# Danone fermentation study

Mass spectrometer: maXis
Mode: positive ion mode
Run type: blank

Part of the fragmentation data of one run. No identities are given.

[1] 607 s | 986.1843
81.0286	16
87.0430	41
88.0510	10
175.1329	8
203.1307	22
255.1603	9
261.1654	12
319.2155	8
337.1008	13
338.1061	10
371.2354	11
503.3321	13
573.3546	9
937.1293	9
940.6263	9
965.6656	22
966.1651	37
966.6649	34
967.6553	9
983.7119	13
984.2142	37
986.1861	100

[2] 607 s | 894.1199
116.0765	8
117.0940	8
130.0976	7
157.1248	11
197.1178	14
200.1256	12
233.1774	14
337.1074	11
389.2465	8
417.2311	9
783.8755	11
841.5850	9
841.9158	14
842.5811	7
889.9435	8
890.6118	10
890.9031	8
891.1375	19
891.6428	12
892.1437	16
892.5983	9
894.1249	100

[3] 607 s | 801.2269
81.0295	49
87.0423	77
175.1321	34
215.1537	30
229.1451	48
273.1995	44
437.2743	32
452.7943	30
467.3150	38
539.3569	31
679.4704	30
783.4716	30
783.5375	64
783.8785	100
784.2075	33
784.5532	46
797.5060	42
797.5615	50
799.2308	57
799.4979	35
799.5452	54
799.6594	55

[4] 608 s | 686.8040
81.0313	17
90.9755	16
117.0858	22
157.1209	12
186.1232	19
267.1701	12
302.8509	12
337.1004	16
371.0976	13
389.2610	17
394.7682	12
474.3162	12
505.3433	14
583.4045	13
653.1577	17
667.7902	17
683.4468	13
684.3872	12
684.4764	18
684.8239	12
685.1466	21
686.8058	100

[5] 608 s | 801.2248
81.0291	33
87.0423	100
117.0903	25
157.1219	32
159.1427	28
175.1326	27
232.1206	22
233.1769	38
337.1039	21
371.2334	28
583.4008	25
737.5008	33
740.9933	24
783.5452	62
783.8843	35
784.2126	24
786.8730	23
795.5308	39
797.7316	50
798.5669	28
799.3832	34
799.5530	42

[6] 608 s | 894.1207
87.0456	17
159.1352	7
175.1330	10
243.2059	7
258.1666	10
305.8597	12
539.2443	6
609.4207	8
783.8119	6
784.5421	7
789.5911	8
841.9347	7
842.2477	9
842.9581	6
843.5152	7
882.9619	6
889.6174	7
889.9537	8
891.1319	22
891.6426	26
892.1501	13
894.1199	100

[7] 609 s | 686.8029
81.0280	8
117.0900	12
175.1293	11
186.1248	16
215.1458	19
244.1673	8
254.1784	8
278.9318	11
307.9396	7
341.2172	8
341.8536	8
496.3388	10
563.3702	7
618.8789	7
667.1227	9
668.4854	7
669.4350	10
683.4506	18
683.9357	12
684.7986	8
685.1544	10
686.7986	100

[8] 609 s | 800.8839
81.0291	40
87.0429	100
229.1415	44
291.2196	22
337.1179	26
417.2438	22
467.3199	33
583.3824	21
661.4450	23
672.5842	23
783.5351	60
783.8842	47
787.2122	28
798.8640	37
798.9102	23
800.8861	86

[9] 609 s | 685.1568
87.0428	35
101.0931	34
115.0732	43
116.0865	34
117.0891	62
161.0817	35
171.0155	37
175.1342	61
200.1364	36
233.1741	38
294.9866	41
325.2218	52
335.9058	35
339.1078	38
438.2887	100
447.3052	35
566.7120	38
643.4404	43
644.7170	36
681.4753	69
682.7997	87
683.4528	55

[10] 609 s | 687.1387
117.0895	12
187.1293	3
215.1418	8
233.1785	3
244.1657	8
247.8255	4
267.1793	5
305.8715	6
388.2463	4
520.9445	4
603.4370	5
621.4218	3
667.6310	3
683.4339	3
683.5131	4
684.4686	11
684.8074	5
685.1467	8
685.3626	4
685.4366	100
685.6168	3
687.1307	54

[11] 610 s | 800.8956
87.0427	23
139.0719	28
229.1428	29
244.1617	23
273.1847	22
313.1985	19
467.3048	35
545.3739	23
554.3702	39
707.4594	20
719.4926	22
766.5189	18
783.5441	42
783.8781	21
784.2116	39
795.5448	22
796.5434	19
797.5335	19
799.2396	63
800.8920	100

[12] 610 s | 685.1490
81.0283	34
87.0433	60
117.0909	90
157.1017	47
175.1308	100
215.1440	45
233.1746	49
267.1720	66
302.2057	34
313.1991	36
340.3596	33
373.2748	34
424.5027	39
438.2828	43
440.2153	38
496.2722	31
664.4513	33
668.1384	34
669.4438	37
682.5099	32
683.4521	60
685.1509	49

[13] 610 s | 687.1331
81.0306	5
87.0413	4
99.0416	3
101.0964	5
115.0734	3
117.0882	8
175.1333	5
229.1392	3
233.1702	4
244.1634	4
256.1645	3
267.1787	2
273.1916	3
310.2462	3
325.2217	3
344.9007	2
683.4434	4
684.4792	4
685.1429	5
685.4346	100
685.5563	3
687.1368	59

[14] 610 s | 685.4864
99.0792	45
117.0902	94
118.0942	59
175.1331	100
186.1249	52
216.1478	45
229.1404	44
233.1745	66
257.1671	48
266.7615	49
273.1817	83
325.2314	55
329.1884	39
337.0901	38
372.2420	41
429.2904	47
525.8484	59
666.4529	60
683.4424	93
683.5761	39
683.9482	55

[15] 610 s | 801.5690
87.0424	100
117.0896	37
145.0849	23
175.1321	22
200.1244	26
389.2469	30
525.3491	34
554.8762	21
641.4417	21
737.5027	35
745.1655	25
759.5300	25
783.5597	27
783.8713	73
784.2127	46
795.5513	35
797.5576	26
798.5245	34
799.2577	22
799.5594	38
799.9092	25
800.0313	38

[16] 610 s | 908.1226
87.0414	12
99.0786	9
117.0889	9
230.1452	7
267.1784	6
389.2485	8
429.2737	6
676.5385	7
786.0137	7
821.5671	6
863.5623	11
884.6110	6
885.1076	10
885.6037	8
895.4052	9
903.6179	7
904.1241	11
904.6620	8
905.1441	21
905.6363	35
906.1558	18
908.1190	100

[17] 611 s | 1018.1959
87.0408	24
203.1304	13
274.1667	6
331.7272	7
338.1034	7
365.1307	8
524.3489	7
561.3533	7
611.9821	7
672.8068	7
902.6311	8
976.6926	8
989.1776	7
989.6694	7
995.1755	9
995.6873	7
1013.7677	9
1014.7155	8
1015.2012	33
1015.7098	24
1016.2063	16
1018.1908	100

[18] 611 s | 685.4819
81.0294	91
87.0413	86
101.0945	38
117.0897	100
175.1351	61
186.1244	88
215.1448	63
233.1744	45
247.8204	24
273.1930	50
287.1937	26
313.1976	25
467.3089	23
679.8196	27
680.4691	27
683.4420	25
683.4893	23
683.9443	43

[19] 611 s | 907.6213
87.0427	23
99.0802	7
101.0918	8
158.0933	6
307.7220	6
467.3031	8
560.5014	6
582.8663	6
729.0144	6
777.5427	7
794.8265	6
864.5718	6
874.6533	6
900.8160	8
903.1074	12
903.6367	16
904.1319	10
904.5401	6
904.6029	11
905.1375	25
905.6550	17
907.6176	100

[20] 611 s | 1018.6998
87.0428	8
117.0906	6
313.2059	5
337.1016	5
553.7422	5
603.4097	7
853.5905	4
880.5892	5
930.6184	5
931.1035	5
960.9595	5
966.6762	5
967.2495	5
994.6701	9
995.1823	9
1010.3124	5
1015.0927	5
1015.2102	11
1015.7248	20
1016.2106	29
1016.7286	16
1018.6952	100

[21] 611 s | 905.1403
97.1061	10
115.0743	22
157.1235	23
337.1110	9
783.5101	9
802.5515	10
878.5921	9
879.8497	12
884.5814	11
884.6283	8
885.1177	17
885.5974	13
900.6569	12
900.9548	11
901.5987	83
901.7016	9
902.0979	68
902.6129	100
902.6821	29
903.1246	74
903.6251	53
905.1390	31

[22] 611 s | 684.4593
87.0440	100
117.0893	73
145.0852	45
175.1294	84
247.8251	52
267.1770	44
292.2031	43
302.2077	42
302.7085	53
315.2064	50
325.2217	73
337.0969	44
338.1134	91
366.1374	50
367.1342	49
371.2416	48
603.4075	55
643.4450	48
670.9750	43
679.4697	76
681.4775	76

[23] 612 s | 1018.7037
87.0414	9
117.0944	6
203.1289	3
255.0604	3
958.6938	4
989.6215	5
994.7084	5
995.1812	12
996.7047	3
1012.3615	3
1015.0450	4
1015.2177	20
1015.7045	38
1016.0538	6
1016.1322	4
1016.2187	26
1016.3665	3
1016.7009	9
1016.7423	10
1017.0245	5
1017.0680	3
1018.6949	100

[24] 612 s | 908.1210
87.0420	12
99.0804	26
365.1299	7
496.8235	8
596.3965	7
621.4153	7
801.2448	9
802.5696	8
876.9330	8
884.6169	12
885.1114	9
885.6226	18
903.6274	10
904.1089	11
904.6184	17
905.1450	16
905.5314	11
905.6397	44
905.9454	12
906.1263	21
906.2908	7
908.1165	100

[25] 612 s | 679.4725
101.0728	2
117.0904	4
160.1087	3
175.1331	6
244.1700	2
337.1040	56
338.1064	7
339.1176	2
365.1348	100
366.1379	27
367.1414	8
495.2705	2
608.3985	2
631.4090	3
663.4159	2
663.4579	3
675.4592	2
676.1047	2
676.4524	4
677.1153	4
677.4069	26
677.4784	5

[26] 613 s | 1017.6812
87.0429	8
173.1131	3
175.1342	4
186.1219	6
216.9286	5
233.1711	3
403.3979	3
417.2515	4
533.3290	4
715.8127	3
931.6618	4
932.1426	3
935.4719	3
989.7076	4
994.6862	5
995.1935	9
1013.7379	5
1014.2438	5
1015.0495	5
1015.2031	33
1015.7115	40
1017.6875	100

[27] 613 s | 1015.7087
81.0277	21
87.0411	87
117.0924	60
145.0854	42
175.1336	28
204.1690	15
357.1876	17
365.1223	17
399.2397	21
489.3514	16
712.0258	18
783.8795	22
885.6252	17
944.0061	22
955.3045	15
994.6742	30
995.1931	55
995.6862	25
1011.7141	15
1012.7172	31
1013.2508	23
1015.7126	100

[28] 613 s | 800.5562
81.0306	15
87.0431	16
99.0791	22
175.1331	19
233.1743	23
276.8408	16
325.2180	18
331.2117	17
341.1879	18
344.9004	24
364.2514	18
389.2777	16
409.2631	17
417.2524	18
554.8782	16
677.4512	21
737.5011	16
795.5403	16
796.5410	19
798.8820	20
800.5607	100

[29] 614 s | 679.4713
87.0428	7
117.0914	5
175.1325	5
233.1722	4
337.0663	3
337.1058	47
338.1081	15
365.1360	100
366.1392	27
438.2857	4
487.3361	3
495.2660	9
505.3896	3
607.3987	3
631.4021	6
663.4525	3
664.4691	3
675.9471	3
676.4231	3
676.7845	5
677.1289	7
677.4112	26

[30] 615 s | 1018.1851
87.0424	9
117.0891	3
175.1319	4
186.1214	2
203.1298	3
229.1409	2
331.2395	2
365.1337	2
533.3179	2
586.3444	2
965.6835	2
995.1885	4
995.6743	5
1013.7676	2
1014.2144	2
1014.2819	2
1015.0787	2
1015.2087	28
1015.7104	28
1015.9952	3
1016.2149	26
1018.1879	100

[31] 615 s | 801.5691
81.0293	23
87.0433	45
99.0784	46
117.0924	23
233.1728	37
437.2823	23
438.2823	23
496.3284	23
505.3359	32
525.3466	34
554.3755	27
554.8801	23
583.3884	46
612.4175	23
737.4948	31
783.5384	42
783.8762	23
784.2266	22
799.2328	40
799.5935	47
799.8957	35
801.5640	100

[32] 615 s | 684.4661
81.0312	43
87.0423	90
101.0944	29
117.0909	100
175.1315	39
203.1255	22
215.1426	44
229.1432	19
233.1755	20
258.1564	19
295.8563	19
302.2111	30
313.2010	34
365.1357	30
441.3056	19
612.1407	20
664.4537	26
680.7315	21
680.9893	31
681.4791	20

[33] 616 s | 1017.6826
87.0433	12
117.0897	7
157.1087	2
175.1360	3
256.1571	2
355.2816	3
545.3549	3
642.4453	2
972.1776	3
994.5808	2
994.6734	8
994.9075	2
995.1829	7
995.6956	4
996.1815	2
1013.2164	3
1013.7402	3
1014.4679	2
1014.7659	2
1015.2015	25
1015.7083	25
1017.6829	100

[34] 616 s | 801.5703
87.0418	48
145.0817	15
302.2062	17
313.1949	15
371.2411	19
389.2493	29
495.3213	18
525.3544	26
554.3790	16
679.4600	24
687.1275	15
737.4960	23
783.5391	23
783.8707	22
784.5596	20
787.8581	21
795.5488	22
796.2294	17
797.5343	19
799.0685	19
799.5416	33
801.5675	100

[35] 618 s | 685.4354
665.4575	1
685.4354	100

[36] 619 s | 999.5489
337.1047	100
338.1075	24
339.1069	2
341.2274	1
685.4373	19
686.4382	5
687.4376	1
997.6920	1
999.5554	2

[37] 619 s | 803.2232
87.0434	5
101.0944	3
117.0902	3
175.1324	3
305.8690	2
380.2445	4
438.2908	3
525.3469	3
554.3762	5
554.8746	4
583.3959	3
641.9398	2
737.5110	4
783.5321	3
783.8704	3
795.5519	5
799.9061	3
800.5530	4
800.8904	6
801.2314	18
801.5723	18
803.2209	100

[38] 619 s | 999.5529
337.0197	1
337.1042	100
338.1067	16
339.1102	4
685.4332	22
686.4433	8
687.4359	2
996.3433	1
999.5449	2

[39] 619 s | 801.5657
87.0447	20
99.0776	21
101.0962	19
117.0909	26
175.1307	25
215.1476	16
331.2177	17
363.9179	15
380.2488	15
438.2937	17
447.2928	24
467.3011	27
496.3339	15
525.8620	20
554.3683	17
583.3958	21
621.4012	17
679.4651	24
795.5465	17
799.2423	17
799.9028	17
801.5695	100

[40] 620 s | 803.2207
87.0413	3
99.0796	3
117.0905	5
143.0804	3
157.1205	3
233.1761	3
244.1652	3
438.2853	3
447.2946	2
496.3273	4
583.3997	2
679.4623	3
737.5051	4
795.5396	3
795.8931	3
799.9058	2
800.2544	2
800.5537	5
800.8980	8
801.2278	20
801.5697	23
803.2198	100

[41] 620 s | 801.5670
81.0287	17
87.0429	27
117.0893	25
175.1353	16
233.1740	22
267.1737	22
389.2591	21
447.2889	18
505.3332	20
525.3586	21
554.8713	18
563.3724	21
583.4043	16
583.8942	17
612.9237	18
621.4205	19
679.4544	22
737.4987	33
795.5400	35
799.5714	18
799.9150	22
801.5704	100

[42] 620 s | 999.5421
333.1964	1
337.1041	100
337.1516	2
338.0458	1
338.1105	16
339.1132	1
341.2270	1
685.4350	13
686.4404	5
687.4301	2
923.1415	1
973.1742	1
996.6708	1
999.5559	2

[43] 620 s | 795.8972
117.0876	17
157.1231	13
175.1278	12
215.1446	15
233.1733	13
247.8270	12
267.1755	26
383.2600	18
409.2672	21
438.2835	18
447.2911	13
467.3076	18
487.3120	12
525.3589	16
554.3773	14
563.3709	13
583.3853	15
621.4214	12
792.5408	16
792.8670	21
793.2130	21
793.4915	100

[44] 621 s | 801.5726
99.0778	26
117.0895	35
175.1319	17
186.1196	15
305.8697	15
331.2123	14
380.2498	17
389.2479	18
438.7891	19
447.2908	15
467.3026	15
505.3357	15
525.3486	24
554.3729	17
621.4158	19
679.4562	15
737.5056	22
738.5065	14
796.5524	18
799.5885	16
799.9191	17
801.5707	100

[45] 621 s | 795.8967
99.0789	40
117.0890	43
157.1050	17
157.1190	19
233.1736	18
267.1794	17
325.2199	26
337.1047	18
409.2678	31
438.2900	17
438.7877	18
447.2896	18
467.3125	38
496.8279	29
554.3779	17
583.3877	31
612.4246	16
621.4131	28
679.4581	24
737.4949	19
792.8766	19
793.4971	100

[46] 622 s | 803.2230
87.0422	3
99.0785	3
115.0758	3
117.0902	2
157.1217	3
233.1725	3
244.1679	2
267.1769	2
363.9228	2
389.2597	2
467.8160	3
554.3796	3
554.8759	3
679.4565	3
737.4996	2
795.5528	3
796.5518	2
800.5496	6
800.9012	4
801.2376	16
801.5718	17
803.2245	100

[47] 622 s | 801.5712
87.0427	16
117.0886	34
389.2512	16
409.2680	21
438.2870	13
447.2951	18
467.3125	19
467.8196	14
496.3307	14
505.3327	21
525.3529	22
554.3640	17
563.3803	18
612.9164	13
621.4208	15
679.4652	27
737.5052	19
795.5416	23
796.5566	19
799.2250	14
799.9115	16
801.5668	100

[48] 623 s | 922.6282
87.0441	9
157.1203	13
206.1390	10
371.1008	9
609.2645	10
677.9818	14
789.9916	15
844.6243	9
899.3043	9
899.9612	12
900.2774	11
918.3334	10
918.6400	12
918.9695	30
919.1710	8
919.3095	60
919.6479	65
919.7772	9
919.9775	43
920.1609	17
920.6588	11
922.6410	100

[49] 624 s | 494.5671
87.0447	1
90.9747	2
158.9656	2
168.9842	1
188.0943	1
191.0084	1
212.2390	1
242.2502	1
242.2888	1
270.3102	1
278.9695	1
291.1326	1
298.3507	1
299.1127	1
344.1346	1
362.1457	1
366.1068	1
369.8684	1
451.9454	1
492.4612	1
492.5492	1
494.5670	100

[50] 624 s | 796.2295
81.0310	19
99.0792	43
117.0902	33
175.1332	19
215.1445	20
380.2471	25
389.2514	34
409.2668	41
438.2922	51
438.7883	25
447.2976	35
467.3099	34
496.3374	20
525.3518	40
525.8534	21
563.3707	23
621.4137	19
679.4617	31
737.5005	22
738.5080	19
793.4924	100
794.5021	35

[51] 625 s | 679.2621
117.0915	7
186.1249	5
327.0760	6
337.1042	51
338.1081	10
365.1363	100
366.1398	21
367.1452	4
383.1382	4
439.2043	12
495.2661	11
551.3325	11
552.3307	8
607.3933	11
608.3967	4
631.4045	5
663.4506	15
664.4651	11
675.4525	5
675.9458	4
677.3398	3
677.4111	30

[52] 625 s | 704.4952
87.0407	17
175.1316	7
186.1259	8
200.1236	11
215.1466	10
233.1708	15
316.2230	7
337.1082	9
365.1346	100
366.1407	36
375.2290	7
380.2486	11
508.8251	9
649.7640	9
671.6557	7
679.4747	8
698.8208	8
701.3866	9
701.4122	8
701.9968	12
702.4047	10
702.4873	8

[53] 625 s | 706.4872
81.0288	12
87.0419	18
117.0905	18
186.1319	9
200.1216	6
229.1405	6
244.1695	6
247.8308	5
267.1827	6
337.1011	7
365.1355	100
366.1379	20
367.1400	8
431.2008	6
687.1476	9
696.3789	5
703.1584	9
703.5569	5
703.8137	15
704.1587	6
704.4868	17
704.8237	15

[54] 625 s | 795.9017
99.0794	34
115.0725	26
117.0902	67
157.1182	34
363.9118	28
380.2438	32
389.2560	37
438.2950	65
438.7948	24
447.2902	46
467.3069	31
496.3293	41
505.3281	32
524.3387	26
525.3460	48
612.4203	29
621.4187	35
641.4289	43
679.4587	44
737.5106	29
793.2087	24
793.4907	100

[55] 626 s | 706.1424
81.0301	12
87.0438	23
117.0925	6
186.1229	15
203.1287	4
215.1435	4
258.1642	7
261.1836	5
267.1738	5
365.1352	75
366.1374	19
632.3098	5
679.4366	4
686.7896	4
702.1137	4
703.0077	7
703.5131	7
703.8149	18
704.1405	12
704.4794	29
706.1478	100

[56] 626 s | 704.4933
87.0426	14
117.0925	6
118.0953	12
200.1211	9
215.1470	7
233.1757	9
267.1712	7
276.8534	6
337.1014	7
365.1365	100
366.1389	12
659.8068	5
698.8116	8
700.4724	7
700.5775	6
700.9846	7
701.3991	7
701.4220	8
701.4810	7
701.8000	9
702.8300	7
704.4924	25

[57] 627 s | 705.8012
81.0292	4
87.0436	26
117.0921	11
200.1206	10
233.1787	7
255.1582	6
258.1696	6
365.1364	77
366.1374	20
701.9758	4
702.4996	5
703.8231	24
704.1547	25
705.8049	100

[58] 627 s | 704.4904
81.0285	9
87.0432	19
101.0954	8
138.1252	11
175.1326	10
200.1216	9
215.1480	11
258.1605	10
267.1792	9
276.8393	16
287.1892	10
287.6944	8
313.1993	9
316.2075	9
365.1333	100
366.1396	13
686.8076	8
690.4587	10
698.8178	8
702.1622	17
702.5961	9
704.4825	35

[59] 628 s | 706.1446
81.0301	6
87.0437	5
115.0740	5
117.0904	14
145.0829	4
175.1309	4
186.1247	8
215.1427	4
229.1407	8
233.1774	6
273.1757	4
287.1921	4
325.2140	5
365.1359	49
366.1373	13
429.2822	5
661.4501	4
702.4851	4
703.8196	24
704.1475	22
704.4857	25
706.1438	100

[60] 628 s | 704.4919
81.0313	24
87.0426	49
117.0917	27
157.1232	14
175.1299	20
186.1244	20
200.1188	14
215.1446	23
229.1396	16
255.1587	15
258.1674	19
305.8692	12
313.2000	10
365.1351	100
366.1425	16
399.2430	9
698.8276	10
699.4636	12
699.8124	12
702.1621	12
702.5224	15
704.4866	48
